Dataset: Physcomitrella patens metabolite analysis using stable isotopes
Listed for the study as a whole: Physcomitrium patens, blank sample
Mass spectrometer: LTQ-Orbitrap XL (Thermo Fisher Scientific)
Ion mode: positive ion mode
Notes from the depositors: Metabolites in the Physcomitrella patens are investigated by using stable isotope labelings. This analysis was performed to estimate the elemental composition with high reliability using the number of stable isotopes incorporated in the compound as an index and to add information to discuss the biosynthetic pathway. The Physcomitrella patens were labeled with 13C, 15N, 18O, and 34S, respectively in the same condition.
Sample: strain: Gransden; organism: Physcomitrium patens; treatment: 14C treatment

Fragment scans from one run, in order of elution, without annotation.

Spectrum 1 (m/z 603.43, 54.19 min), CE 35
strong (>30%): 509.42 510.34 511.42 584.39 585.43
medium (5-30%): 210.18 221.40 222.25 223.22 234.28 366.33 367.36 375.38 378.35 379.32 392.29 393.26 394.33 444.37 496.38 508.50 523.43 566.39 567.47
weak (<5%): 211.27 224.22 236.20 238.29 274.32 300.29 301.24 380.38 417.37 421.33 443.52 522.20

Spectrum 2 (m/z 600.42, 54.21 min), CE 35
strong (>30%): 507.35 508.37 581.43 582.44
medium (5-30%): 209.32 221.21 222.18 233.18 237.27 247.13 299.14 352.35 365.28 377.16 391.28 441.44 442.39 443.32 509.40 520.44 563.39 564.44 583.54
weak (<5%): 234.18 261.25 275.22 281.30 286.25 300.25 325.27 364.44 373.41 401.36 417.42 490.42 519.73

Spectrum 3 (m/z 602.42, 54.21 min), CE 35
strong (>30%): 508.33 509.36 510.40 583.46 584.39
medium (5-30%): 209.25 221.08 222.21 223.27 300.34 353.41 365.34 366.41 378.35 379.34 392.27 393.37 420.41 443.38 565.47 566.52
weak (<5%): 210.14 211.24 225.19 237.37 288.36 301.38 361.36 367.32 380.33 433.44 442.43 491.42 495.43 507.37 545.37

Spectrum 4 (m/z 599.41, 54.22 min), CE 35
strong (>30%): 507.33 581.44
medium (5-30%): 221.24 377.36 391.37 441.44 563.45
weak (<5%): 207.15 209.36 233.24 235.12 237.31 247.26 259.24 273.30 281.28 285.29 287.30 289.33 299.28 321.32 359.38 364.31 365.35 373.26 387.32 401.28 415.29 417.34 419.43 423.29 489.39 493.46 525.38

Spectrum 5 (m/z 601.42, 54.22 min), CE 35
strong (>30%): 508.24 509.39 582.49 583.44
medium (5-30%): 221.13 222.21 223.14 235.24 237.35 352.19 365.28 366.34 378.33 379.43 391.36 392.35 393.47 442.47 443.44 521.39 564.47 565.51
weak (<5%): 195.25 209.25 233.11 281.37 286.31 288.23 353.27 375.48 377.23 419.56 490.52 491.47 494.33 495.38

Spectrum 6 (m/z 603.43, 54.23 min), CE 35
strong (>30%): 509.40 510.40 511.46 584.40 585.51
medium (5-30%): 209.40 210.18 211.15 221.20 222.16 223.17 224.27 225.37 239.18 249.23 250.26 287.28 301.32 379.46 380.32 381.36 393.42 394.34 417.33 421.41 443.33 444.29 447.39 496.48 508.64 522.49 523.45 528.46 546.42 566.43 567.51

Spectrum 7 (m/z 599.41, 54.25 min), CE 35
strong (>30%): 221.15 507.38 508.35 581.36
medium (5-30%): 209.19 222.21 237.20 281.26 299.31 325.36 352.27 365.29 377.20 391.27 441.40 493.26 509.43 520.27 563.46 582.43 583.46
weak (<5%): 203.15 207.22 223.19 233.25 287.38 300.34 313.29 359.32 364.40 366.33 392.43 401.20 419.33 442.45 545.43

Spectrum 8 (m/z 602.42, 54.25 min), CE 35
strong (>30%): 508.61 509.43 510.37 583.40 584.44
medium (5-30%): 208.24 209.26 210.21 221.18 222.21 223.28 224.31 250.33 287.29 300.32 301.26 353.26 354.36 366.34 367.30 376.40 377.33 378.34 379.29 380.36 392.37 393.28 420.31 421.44 442.44 443.38 444.39 507.58 546.37 565.38 566.46

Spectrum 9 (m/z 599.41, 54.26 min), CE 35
strong (>30%): 507.38 581.40
medium (5-30%): 221.26 299.31 377.25 391.22 441.32 563.44
weak (<5%): 197.13 207.25 209.15 223.24 233.21 235.22 237.17 247.26 251.33 273.23 275.17 281.27 311.17 359.36 364.39 365.35 371.32 373.27 387.32 401.35 415.36 419.41 423.34 431.32 489.33 493.38 525.42 543.43

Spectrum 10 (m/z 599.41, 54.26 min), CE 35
strong (>30%): 508.38 509.43 582.39 583.42
medium (5-30%): 207.15 209.15 210.27 221.06 222.17 223.15 237.26 300.22 352.37 359.43 365.41 366.28 374.27 377.36 378.29 379.36 391.39 392.28 393.27 419.44 420.45 421.31 442.35 443.43 507.29 520.76 521.45 545.49 564.44 565.39
weak (<5%): 495.52 544.34

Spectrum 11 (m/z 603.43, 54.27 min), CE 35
strong (>30%): 509.48 510.41 511.47 584.43 585.50
medium (5-30%): 209.34 210.21 211.20 221.22 222.15 223.24 224.24 225.22 261.25 275.28 287.20 300.30 301.24 361.30 365.35 366.52 378.43 379.36 380.40 392.30 393.30 394.38 421.41 422.34 444.26 496.39 508.53 546.41 547.42 566.37 567.50

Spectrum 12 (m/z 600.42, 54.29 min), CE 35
strong (>30%): 221.14 507.36 508.38 581.38 582.38
medium (5-30%): 209.21 222.19 223.22 233.15 237.22 281.26 287.21 299.24 352.37 364.27 365.32 377.37 378.35 391.44 392.34 401.33 441.28 509.47 520.28 563.43 564.42 565.43 583.48
weak (<5%): 207.19 251.24 285.37 300.27 366.33 387.43 442.35 454.36

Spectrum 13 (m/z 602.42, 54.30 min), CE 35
strong (>30%): 508.40 509.37 510.46 583.38 584.40
medium (5-30%): 210.18 221.22 222.25 223.19 234.32 237.20 282.23 300.37 301.38 366.39 378.46 379.33 389.27 392.33 393.34 394.38 420.35 421.47 433.39 434.35 442.29 443.40 444.33 495.41 507.46 521.24 522.36 545.39 546.38 565.45 566.40

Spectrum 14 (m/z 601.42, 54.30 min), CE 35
strong (>30%): 507.50 508.43 509.47 582.47 583.45
medium (5-30%): 207.23 209.18 210.22 221.06 222.24 223.30 234.25 287.33 299.26 300.22 352.24 360.41 361.41 365.41 366.35 378.34 379.41 388.32 391.30 392.31 393.38 420.43 421.42 441.42 442.38 443.34 521.34 543.69 544.47 564.37 565.50

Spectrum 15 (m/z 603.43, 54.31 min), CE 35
strong (>30%): 509.61 510.44 511.48 584.40 585.43
medium (5-30%): 209.28 210.23 221.17 222.20 223.22 224.34 234.27 288.29 301.33 313.35 326.13 353.44 366.38 367.45 378.42 379.35 380.36 391.38 392.42 393.35 394.28 416.39 422.35 443.34 444.38 493.33 508.60 523.36 545.75 566.46 567.50

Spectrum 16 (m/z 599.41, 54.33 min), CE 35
strong (>30%): 221.20 507.38 508.36 581.44
medium (5-30%): 209.14 222.14 233.33 237.32 249.24 281.31 286.22 287.24 299.41 325.35 352.23 364.34 365.39 377.33 391.30 392.36 441.31 509.45 520.36 563.34 564.38 582.45 583.49
weak (<5%): 248.24 275.31 282.41 300.43 359.33 413.56 420.36 442.37 565.44

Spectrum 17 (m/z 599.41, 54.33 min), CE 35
strong (>30%): 507.34 581.40
medium (5-30%): 221.22 377.31 391.42 441.26 563.51
weak (<5%): 203.15 207.22 209.19 223.21 225.26 233.21 235.26 247.20 259.29 263.22 281.33 285.24 287.34 299.35 343.32 355.35 359.30 364.37 365.29 373.37 401.34 413.36 415.37 419.34 489.43 493.28 525.44 543.40

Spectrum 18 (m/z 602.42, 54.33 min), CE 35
strong (>30%): 508.41 509.40 510.39 583.40 584.49
medium (5-30%): 208.39 221.17 222.16 223.21 300.29 353.38 361.33 366.36 367.31 377.28 378.28 379.27 380.35 392.37 393.34 420.34 421.33 443.32 507.64 521.42 545.35 565.53 566.52
weak (<5%): 210.16 235.21 301.31 313.32 365.38 375.35 416.42 442.30

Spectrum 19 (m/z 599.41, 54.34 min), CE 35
strong (>30%): 508.34 509.36 582.44 583.41
medium (5-30%): 207.19 209.21 210.21 221.23 222.21 223.22 233.32 237.28 248.25 299.46 300.38 352.29 353.36 365.31 366.31 374.35 378.26 379.41 391.43 392.37 420.34 421.28 442.43 443.54 491.42 507.52 521.39 564.41 565.37
weak (<5%): 247.32 251.27 393.41

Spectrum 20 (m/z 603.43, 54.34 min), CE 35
strong (>30%): 509.43 510.44 511.53 584.44 585.48
medium (5-30%): 209.35 210.28 211.20 221.24 222.16 223.17 224.25 283.21 300.28 301.35 353.28 366.36 367.33 378.39 379.28 380.35 381.55 392.33 393.44 394.34 421.39 422.34 443.62 444.50 492.58 496.44 508.42 529.41 545.53 566.45 567.44

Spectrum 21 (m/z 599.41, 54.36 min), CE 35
strong (>30%): 507.38 508.37 581.37
medium (5-30%): 209.24 221.13 222.20 237.25 287.27 299.34 365.33 377.21 391.33 441.26 442.27 509.42 520.19 563.43 582.45 583.40
weak (<5%): 207.14 223.22 233.11 273.26 281.42 300.25 323.29 325.37 364.28 373.44 379.31 392.33 419.27 493.19 525.38 564.40 565.49

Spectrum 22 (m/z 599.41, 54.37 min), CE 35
strong (>30%): 507.33 581.43
medium (5-30%): 221.13 377.23 391.41 441.41 563.46
weak (<5%): 203.20 207.27 209.25 223.18 233.15 235.26 237.33 247.16 281.35 285.19 289.35 299.34 317.42 321.20 359.33 364.33 365.29 373.34 401.48 415.38 419.42 489.45 493.44 525.30

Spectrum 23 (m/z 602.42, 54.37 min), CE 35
strong (>30%): 508.48 509.41 510.38 583.45 584.40
medium (5-30%): 209.23 210.18 221.06 222.19 223.20 234.22 288.36 361.40 365.46 366.33 378.32 379.32 392.37 393.35 418.38 442.59 443.36 444.43 507.63 565.33 566.39
weak (<5%): 207.13 248.34 287.32 300.35 367.24 380.35 495.42 522.40 544.40 546.46

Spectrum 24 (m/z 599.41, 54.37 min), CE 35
strong (>30%): 508.39 509.35 582.45 583.39
medium (5-30%): 208.19 209.30 221.25 222.24 275.23 282.28 287.25 300.34 365.30 366.39 377.43 378.34 379.36 391.60 392.38 442.39 443.46 507.61 543.17 564.35 565.41
weak (<5%): 223.25 237.25 286.27 288.24 352.27 353.38 393.44 416.42 420.44 441.22 545.27

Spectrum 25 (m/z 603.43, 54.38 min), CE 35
strong (>30%): 509.41 510.41 511.37 584.36 585.50
medium (5-30%): 209.23 221.28 222.24 223.19 224.41 366.30 367.34 379.32 393.34 394.34 443.40 444.42 508.34 566.44 567.47
weak (<5%): 210.38 234.29 239.27 248.25 283.32 301.28 361.33 363.29 368.44 380.29 392.32 442.46 523.33 528.15 545.40 546.49

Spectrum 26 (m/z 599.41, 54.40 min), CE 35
strong (>30%): 507.36 508.41 581.43
medium (5-30%): 221.15 287.29 352.29 364.34 365.35 377.26 378.29 391.32 441.38 509.39 520.35 563.46 582.44 583.44
weak (<5%): 207.27 209.19 222.24 223.23 233.29 237.29 248.24 261.19 275.24 281.32 286.35 299.29 401.37 423.34 442.34 443.34 493.40 494.42 564.42

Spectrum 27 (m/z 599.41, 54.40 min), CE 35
strong (>30%): 507.33 581.40
medium (5-30%): 221.16 391.38 441.38 563.45
weak (<5%): 197.07 207.15 209.33 233.14 235.17 247.17 273.28 281.35 287.31 299.17 321.35 359.28 364.31 365.42 373.40 377.37 415.38 419.24 423.31 489.28 493.35 525.27

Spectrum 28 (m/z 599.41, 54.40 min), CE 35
strong (>30%): 508.38 509.46 582.45 583.42
medium (5-30%): 207.22 208.20 209.14 210.25 221.12 222.23 237.14 300.33 360.28 365.28 378.38 392.34 416.56 442.40 443.34 494.21 507.34 521.43 564.31 565.50
weak (<5%): 223.21 282.23 301.36 352.49 361.37 366.31 379.31 393.43 402.34 421.37 495.40 527.44

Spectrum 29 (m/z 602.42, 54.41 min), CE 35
strong (>30%): 508.47 509.41 510.36 583.45 584.42
medium (5-30%): 209.30 210.23 221.24 222.26 223.19 282.31 365.28 366.39 378.28 379.33 392.42 393.42 443.28 507.49 565.45 566.44
weak (<5%): 207.30 208.28 236.29 288.42 300.26 353.38 361.38 367.43 375.41 391.41 421.30 442.42 491.50 495.39 527.32

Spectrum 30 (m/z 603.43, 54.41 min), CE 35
strong (>30%): 509.41 510.40 511.35 584.41 585.47
medium (5-30%): 210.20 221.31 222.21 223.25 224.17 366.32 367.26 380.42 381.42 393.28 394.37 443.32 444.34 508.34 522.46 566.36 567.32
weak (<5%): 209.19 235.32 237.38 288.30 300.36 301.20 378.51 379.43 391.33 392.29 417.26 445.41 492.35 523.35

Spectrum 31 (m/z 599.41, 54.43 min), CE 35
strong (>30%): 507.41 508.37 581.42 582.42
medium (5-30%): 209.16 221.14 222.19 237.27 365.31 377.30 378.33 391.41 441.28 442.30 490.48 494.35 563.49 564.51
weak (<5%): 207.26 233.21 234.40 247.30 261.24 273.25 281.17 287.22 299.26 352.17 359.27 364.37 401.32 415.46 416.48 493.48 520.26 525.38

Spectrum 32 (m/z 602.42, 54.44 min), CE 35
strong (>30%): 508.28 509.40 510.48 583.44 584.38
medium (5-30%): 209.25 210.23 221.26 222.21 223.25 360.38 366.31 378.35 379.32 392.36 393.30 442.37 443.33 495.39 565.41 566.48
weak (<5%): 234.17 286.28 288.28 300.28 361.36 365.41 367.27 375.39 380.36 391.41 402.49 417.40 421.31 527.38 544.56

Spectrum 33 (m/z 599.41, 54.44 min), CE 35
strong (>30%): 508.52 509.50 582.40 583.43
medium (5-30%): 209.23 221.12 222.24 223.23 287.27 299.39 353.22 365.42 366.45 378.25 379.34 392.42 442.41 443.41 507.37 521.39 564.60 565.55
weak (<5%): 207.06 233.29 237.21 282.27 286.25 300.29 360.32 364.48 374.42 391.31 419.31 491.52 494.39 495.34

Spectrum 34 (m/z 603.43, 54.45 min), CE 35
strong (>30%): 509.42 510.35 511.37 584.43 585.46
medium (5-30%): 209.18 210.12 221.24 222.18 223.18 224.27 366.38 367.42 379.32 380.31 393.30 394.29 443.32 444.31 508.41 566.37 567.49
weak (<5%): 208.18 211.22 234.31 236.31 274.28 301.22 361.35 363.41 365.31 381.32 445.40 492.39 496.42 546.39

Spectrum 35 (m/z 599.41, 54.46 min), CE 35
strong (>30%): 507.34 508.38 581.35
medium (5-30%): 209.06 221.17 377.37 441.36 563.47 582.39
weak (<5%): 197.19 203.19 207.16 222.20 225.25 233.09 235.30 237.16 247.30 281.28 285.29 287.25 289.42 299.18 311.38 341.27 359.30 364.25 365.39 373.37 391.32 401.28 415.30 417.35 489.45 493.35 564.46

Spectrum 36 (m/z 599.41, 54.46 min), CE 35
strong (>30%): 507.32 508.43 581.37 582.47
medium (5-30%): 221.16 222.25 233.27 365.26 377.27 441.29 442.37 490.42 564.42
weak (<5%): 189.14 207.12 209.22 223.19 237.23 273.29 281.22 282.24 287.25 299.24 352.23 359.28 364.33 366.26 378.38 391.43 392.41 415.09 489.33 493.34 494.39 520.32 563.38

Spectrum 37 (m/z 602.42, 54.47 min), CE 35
strong (>30%): 509.41 510.44 583.42 584.40
medium (5-30%): 209.23 210.17 221.31 222.24 223.26 282.32 365.53 366.34 367.24 379.27 380.40 442.39 444.36 492.50 507.55 508.56 521.21 522.41 548.32 565.45 566.57
weak (<5%): 237.29 248.18 273.23 287.26 288.31 301.40 313.41 322.35 391.55 417.38 491.52

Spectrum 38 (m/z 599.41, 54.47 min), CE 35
strong (>30%): 508.39 509.36 582.46 583.49
medium (5-30%): 209.31 221.24 222.19 282.29 360.38 366.33 378.29 379.35 391.31 392.36 442.30 507.31 564.43 565.48
weak (<5%): 207.27 208.20 210.31 223.24 234.22 281.33 300.28 364.42 365.32 374.30 377.33 419.35 420.40 441.25 443.33 490.45 494.35 526.39

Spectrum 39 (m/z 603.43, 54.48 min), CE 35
strong (>30%): 509.56 510.48 511.43 584.43 585.39
medium (5-30%): 209.28 210.24 221.19 222.24 223.29 366.37 367.31 379.51 393.29 443.34 444.33 492.42 496.39 508.57 523.33 566.42 567.55
weak (<5%): 224.21 234.30 235.19 237.34 276.26 283.34 287.33 288.22 289.35 300.24 323.33 380.37 392.29 445.50

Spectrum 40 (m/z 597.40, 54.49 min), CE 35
strong (>30%): 507.33 508.47 581.37
medium (5-30%): 221.16 364.26 441.44 563.44 564.48 582.42
weak (<5%): 195.19 199.20 203.17 207.13 209.22 233.27 235.26 237.26 247.02 259.16 281.31 286.29 287.20 299.26 311.28 314.77 331.27 359.29 365.28 373.43 377.35 391.30 392.24 401.43 415.42 489.35 493.28
